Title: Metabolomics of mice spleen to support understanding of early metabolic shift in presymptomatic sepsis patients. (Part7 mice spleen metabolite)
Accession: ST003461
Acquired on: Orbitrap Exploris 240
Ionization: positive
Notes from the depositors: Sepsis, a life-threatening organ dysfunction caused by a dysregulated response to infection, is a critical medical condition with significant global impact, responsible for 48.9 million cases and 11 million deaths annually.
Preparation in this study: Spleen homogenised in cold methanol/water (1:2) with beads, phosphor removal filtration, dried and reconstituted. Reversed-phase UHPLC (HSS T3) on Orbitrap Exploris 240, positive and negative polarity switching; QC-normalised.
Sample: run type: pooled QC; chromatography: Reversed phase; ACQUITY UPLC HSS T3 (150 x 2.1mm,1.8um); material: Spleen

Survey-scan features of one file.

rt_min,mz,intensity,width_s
5.46,606.694,3.3e5,3
5.46,728.033,3.1e5,4
5.47,465.292,2.4e6,3
5.47,493.644,1.6e6,3
5.47,288.203,1.3e6,3
5.47,512.651,6.4e5,3
5.47,359.229,5.2e5,3
5.47,620.010,4.9e5,3
5.47,303.095,4.8e5,3
5.47,553.814,4.1e5,3
5.47,739.961,3.9e5,3
5.47,148.060,3.4e5,3
5.47,369.545,3.2e5,3
5.47,453.246,2.9e5,2
5.47,620.679,2.7e5,3
5.48,361.199,2.5e6,3
5.48,340.198,9.4e5,3
5.49,342.159,7.7e5,3
5.49,401.287,6.2e5,3
5.49,137.046,3.0e5,3
5.49,593.354,3.0e5,3
5.49,716.423,2.9e5,4
5.49,444.318,2.8e5,3
5.50,320.175,2.1e6,3
5.50,199.144,1.4e6,3
5.50,389.690,1.3e6,4
5.50,310.140,1.1e6,3
5.50,373.706,1.1e6,3
5.50,310.174,1.1e6,3
5.50,418.266,1.1e6,3
5.50,472.949,9.0e5,3
5.50,581.804,6.6e5,3
5.50,252.159,6.0e5,6
5.50,581.553,5.2e5,3
5.50,662.698,4.2e5,4
5.50,748.041,3.9e5,3
5.50,497.526,3.6e5,3
5.50,355.198,3.6e5,4
5.50,497.275,3.3e5,3
5.51,219.134,2.4e6,3
5.51,775.067,7.8e5,3
5.51,748.242,6.0e5,3
5.51,434.280,5.6e5,3
5.51,708.920,5.6e5,3
5.51,640.377,5.4e5,3
5.51,354.115,5.1e5,3
5.51,303.166,4.9e5,3
5.51,570.666,4.7e5,2
5.51,778.373,4.3e5,3
5.51,567.677,3.8e5,4
5.51,530.953,3.7e5,3
5.51,290.171,3.0e5,5
5.51,497.795,3.0e5,3
5.52,157.110,1.3e6,3
5.52,117.055,1.1e6,3
5.52,281.053,1.1e6,3
5.52,196.118,9.5e5,4
5.52,402.271,7.5e5,3
5.52,563.005,7.5e5,3
5.52,156.104,5.7e5,3
5.52,387.272,5.5e5,3
5.52,137.087,4.5e5,3
5.52,690.883,4.3e5,3
5.52,357.250,3.5e5,7
5.52,788.208,3.3e5,3
5.52,401.185,3.0e5,3
5.52,175.134,3.0e5,3
5.52,934.799,2.9e5,3
5.52,343.022,2.9e5,3
5.52,935.052,2.8e5,3
5.53,232.154,2.9e6,3
5.53,104.053,2.5e6,3
5.53,485.188,2.4e6,3
5.53,81.033,1.3e6,3
5.53,359.240,9.2e5,3
5.53,99.044,7.1e5,3
5.53,298.137,4.5e5,3
5.53,556.346,4.4e5,3
5.53,126.118,4.4e5,3
5.53,286.176,3.6e5,5
5.53,384.722,3.4e5,3
5.53,818.083,3.4e5,3
5.53,360.213,2.7e5,3
5.55,509.315,7.1e5,2
5.55,276.155,4.9e5,5
5.55,689.346,3.9e5,3
5.55,429.731,3.5e5,3
5.56,565.675,2.1e6,3
5.56,134.081,1.9e6,3
5.56,251.106,1.5e6,3
5.56,227.139,1.5e6,3
5.56,171.113,1.2e6,3
5.56,255.132,1.1e6,3
5.56,474.304,8.3e5,3
5.56,157.097,6.0e5,3
5.56,389.251,5.8e5,3
5.56,676.385,5.1e5,3
5.56,282.143,5.1e5,3
5.56,408.176,5.0e5,2
5.56,403.230,4.9e5,3
5.56,268.127,4.8e5,3
5.56,848.509,3.4e5,3
5.56,209.102,2.8e5,3
5.56,330.166,2.8e5,3
5.57,149.060,2.7e6,3
5.57,131.049,1.7e6,3
5.57,566.654,1.6e6,3
5.57,246.145,1.1e6,4
5.57,421.256,1.1e6,3
5.57,418.266,9.7e5,3
5.57,103.054,8.0e5,3
5.57,634.336,6.7e5,3
5.57,353.216,5.5e5,3
5.57,512.775,4.4e5,3
5.57,317.182,4.4e5,4
5.57,714.236,4.1e5,4
5.58,188.068,2.8e6,3
5.58,697.326,2.4e6,3
5.58,349.167,2.3e6,3
5.58,350.184,2.1e6,3
5.58,406.680,2.1e6,3
5.58,390.214,1.4e6,3
5.58,699.362,1.4e6,3
5.58,266.011,1.3e6,4
5.58,385.085,1.1e6,3
5.58,373.208,8.4e5,3
5.58,485.308,6.4e5,3
5.58,812.354,5.7e5,3
5.58,551.167,4.7e5,3
5.58,86.183,4.3e5,2
5.58,549.154,4.1e5,3
5.58,405.228,3.8e5,3
5.58,107.049,3.4e5,3
5.58,167.083,3.0e5,3
5.58,304.187,2.8e5,3
5.59,968.805,2.7e6,4
5.59,436.256,1.8e6,3
5.59,373.256,1.6e6,3
5.59,545.810,1.6e6,3
5.59,271.109,1.3e6,3
5.59,150.058,1.2e6,3
5.59,247.111,1.2e6,19
5.59,786.631,8.3e5,3
5.59,974.802,5.8e5,3
5.59,819.245,4.7e5,3
5.59,974.551,4.4e5,3
5.59,361.208,4.2e5,3
5.59,778.851,4.2e5,3
5.59,819.646,4.1e5,3
5.59,972.560,4.0e5,3
5.59,639.383,3.9e5,3
5.59,819.045,3.5e5,3
5.59,972.810,3.4e5,4
5.60,646.540,1.5e6,4
5.60,646.373,1.2e6,4
5.60,424.230,1.1e6,3
5.60,778.450,9.6e5,3
5.60,780.042,8.6e5,3
5.60,473.308,7.7e5,2
5.60,786.430,7.7e5,3
5.60,779.843,7.6e5,3
5.60,778.650,6.9e5,4
5.60,646.874,6.7e5,4
5.60,778.249,6.4e5,4
5.60,646.206,6.4e5,4
5.60,602.387,6.3e5,2
5.60,452.740,6.1e5,3
5.60,780.244,5.8e5,4
5.60,417.246,5.1e5,3
5.60,364.209,5.0e5,3
5.60,86.206,4.9e5,3
5.60,819.445,4.9e5,3
5.60,468.257,4.6e5,3
5.60,779.642,4.5e5,4
5.60,304.150,4.2e5,3
5.60,780.444,4.2e5,3
5.60,320.195,4.2e5,3
5.60,778.049,4.0e5,3
5.60,786.832,3.8e5,4
5.60,393.249,3.7e5,3
5.60,787.032,3.4e5,3
5.60,582.266,3.2e5,3
5.61,509.306,2.7e6,3
5.61,213.160,1.4e6,3
5.61,393.733,1.3e6,3
5.61,310.174,1.1e6,3
5.61,562.316,5.3e5,3
5.61,542.329,3.7e5,3
5.61,730.635,3.3e5,3
5.61,418.230,3.0e5,3
5.62,801.251,2.9e6,3
5.62,801.051,2.3e6,3
5.62,801.452,2.0e6,3
5.62,801.653,1.3e6,3
5.62,800.851,9.5e5,3
5.62,282.142,7.2e5,3
5.62,406.201,5.4e5,3
5.62,242.150,4.5e5,3
5.62,630.009,3.8e5,4
5.62,749.183,3.6e5,3
5.62,667.877,3.6e5,4
5.62,667.710,3.5e5,3
5.62,803.854,3.5e5,3
5.62,804.255,3.1e5,3
5.62,382.162,3.0e5,3
5.63,496.256,2.3e6,3
5.63,283.129,1.9e6,3
5.63,485.359,1.5e6,3
5.63,671.135,9.6e5,3
5.63,671.386,8.8e5,3
5.63,318.166,7.0e5,5
5.63,157.133,6.8e5,3
5.63,225.121,6.3e5,3
5.63,670.884,5.7e5,3
5.63,321.099,4.6e5,3
5.63,522.295,4.6e5,3
5.63,685.391,4.5e5,3
5.63,685.140,4.2e5,3
5.63,86.096,4.1e5,8
5.63,671.636,3.7e5,3
5.63,804.054,3.6e5,3
5.63,796.430,3.0e5,3
5.64,785.246,2.0e6,4
5.64,786.048,1.8e6,4
5.64,384.685,1.1e6,3
5.64,290.171,1.1e6,3
5.64,442.199,8.1e5,3
5.64,688.894,7.7e5,3
5.64,689.145,7.5e5,3
5.64,316.212,7.1e5,3
5.64,654.706,6.3e5,5
5.64,347.177,6.1e5,3
5.64,688.644,5.1e5,3
5.64,796.230,4.1e5,3
5.64,340.198,4.0e5,3
5.64,788.450,4.0e5,3
5.64,788.249,3.5e5,4
5.64,788.650,3.4e5,3
5.64,312.153,3.2e5,3
5.64,796.631,3.1e5,4
5.64,654.539,3.0e5,3
5.64,796.030,2.8e5,3
5.65,275.100,2.8e6,3
5.65,320.182,2.0e6,3
5.65,505.229,1.7e6,3
5.65,136.076,1.7e6,3
5.65,399.266,1.1e6,3
5.65,342.164,9.8e5,3
5.65,542.837,8.6e5,3
5.65,236.092,5.5e5,3
5.65,475.288,4.8e5,3
5.65,291.074,4.3e5,3
5.65,415.279,4.2e5,2
5.65,284.160,3.5e5,3
5.67,692.043,2.2e6,3
5.67,286.176,1.7e6,3
5.67,331.234,1.4e6,3
5.67,324.192,9.2e5,3
5.67,306.179,8.4e5,3
5.67,547.309,4.1e5,3
5.67,345.212,3.8e5,7
5.67,519.535,3.8e5,3
5.67,637.821,2.9e5,3
5.68,319.140,1.0e6,3
5.68,89.060,1.0e6,4
5.68,133.086,8.4e5,3
5.68,217.105,6.3e5,3
5.68,317.210,5.8e5,3
5.68,303.132,5.5e5,3
5.68,379.209,5.4e5,3
5.68,274.176,4.8e5,3
5.68,475.312,4.7e5,3
5.68,398.141,4.5e5,3
5.68,358.205,4.5e5,3
5.68,611.351,4.2e5,3
5.68,449.790,4.0e5,3
5.68,177.112,3.8e5,3
5.68,608.314,3.4e5,3
5.68,294.145,3.2e5,3
5.68,479.500,3.1e5,4
5.68,343.198,3.0e5,7
5.69,359.240,2.1e6,3
5.69,947.047,2.0e6,3
5.69,292.133,1.8e6,3
5.69,401.287,1.7e6,3
5.69,536.804,1.6e6,3
5.69,132.102,1.2e6,7
5.69,173.128,1.1e6,3
5.69,201.123,1.0e6,3
5.69,496.628,9.7e5,3
5.69,401.240,9.7e5,3
5.69,346.137,7.5e5,3
5.69,357.213,6.5e5,3
5.69,382.245,6.5e5,3
5.69,744.439,5.6e5,3
5.69,189.123,5.0e5,3
5.69,762.436,4.4e5,4
5.69,762.636,4.0e5,3
5.69,599.123,3.9e5,3
5.69,663.896,3.8e5,2
5.69,269.653,3.4e5,3
5.69,319.059,3.4e5,3
5.69,538.299,3.3e5,2
5.69,953.045,3.1e5,2
5.69,762.838,3.1e5,3
5.69,951.052,2.8e5,3
5.69,84.250,2.7e5,3
5.70,632.035,7.4e5,3
5.70,631.868,6.7e5,4
5.70,769.024,5.7e5,3
5.70,418.907,5.7e5,3
5.70,768.823,5.4e5,3
5.70,331.198,4.8e5,3
5.70,444.294,4.1e5,3
5.70,769.224,3.8e5,3
5.70,761.043,3.7e5,3
5.70,760.843,3.7e5,3
5.70,632.369,3.4e5,4
5.70,631.701,3.3e5,3
5.71,345.250,5.3e5,3
5.71,351.166,4.8e5,3
5.71,437.253,3.2e5,6
5.71,608.971,3.1e5,3
5.72,233.149,1.9e6,3
5.72,318.202,1.5e6,3
5.72,478.807,4.7e5,3
5.72,515.283,4.3e5,3
5.72,640.367,3.8e5,4
5.72,565.260,3.8e5,3
5.72,972.560,3.4e5,5
5.72,610.283,3.0e5,3
5.72,457.776,2.7e5,5
5.73,72.081,2.9e6,3
5.73,225.121,1.7e6,3
5.73,783.845,1.6e6,3
5.73,783.644,1.3e6,3
5.73,778.450,1.3e6,3
5.73,784.045,1.3e6,3
5.73,768.642,1.2e6,3
5.73,778.249,1.2e6,4
5.73,778.652,1.1e6,3
5.73,104.071,9.4e5,3
5.73,784.246,8.2e5,3
5.73,406.274,8.2e5,3
5.73,783.444,6.8e5,3
5.73,562.315,6.3e5,3
5.73,778.854,6.0e5,4
5.73,778.049,5.9e5,3
5.73,972.811,4.5e5,3
5.73,352.198,4.3e5,3
5.73,430.303,4.1e5,3
5.73,648.877,3.5e5,3
5.73,450.260,3.5e5,3
5.74,768.040,2.6e6,3
5.74,960.048,2.5e6,3
5.74,768.240,2.4e6,3
5.74,959.798,2.1e6,3
5.74,268.127,1.6e6,3
5.74,768.441,1.6e6,3
5.74,229.118,1.3e6,3
5.74,767.839,1.2e6,3
5.74,959.547,1.1e6,3
5.74,317.161,7.8e5,3
5.74,373.281,6.6e5,4
5.74,228.134,6.4e5,3
5.74,652.709,5.7e5,5
5.74,654.028,5.4e5,3
5.74,630.350,5.1e5,3
5.74,308.158,4.9e5,3
5.74,346.197,3.7e5,4
5.74,899.012,3.5e5,3
5.74,428.256,3.1e5,3
5.74,617.650,2.8e5,3
5.74,187.108,2.8e5,3
5.75,442.518,2.8e6,3
5.75,596.681,2.2e6,3
5.75,65.522,1.8e6,2
5.75,606.991,1.2e6,2
5.75,384.772,1.2e6,3
5.75,666.550,1.0e6,4
5.75,65.559,9.6e5,2
5.75,443.019,6.7e5,3
5.75,425.222,5.3e5,3
5.75,614.318,4.0e5,3
5.75,804.656,3.8e5,3
5.75,416.287,3.5e5,3
5.75,456.762,3.4e5,5
5.75,256.850,3.2e5,3
5.75,300.201,2.8e5,3
5.77,582.299,1.6e6,3
5.77,132.958,1.2e6,96
5.77,666.718,1.2e6,3
5.77,162.076,1.1e6,3
5.77,804.055,9.7e5,3
5.77,275.124,8.9e5,3
5.77,804.255,8.9e5,3
5.77,788.249,8.2e5,3
5.77,788.449,7.5e5,3
5.77,803.854,7.2e5,3
5.77,667.052,6.2e5,3
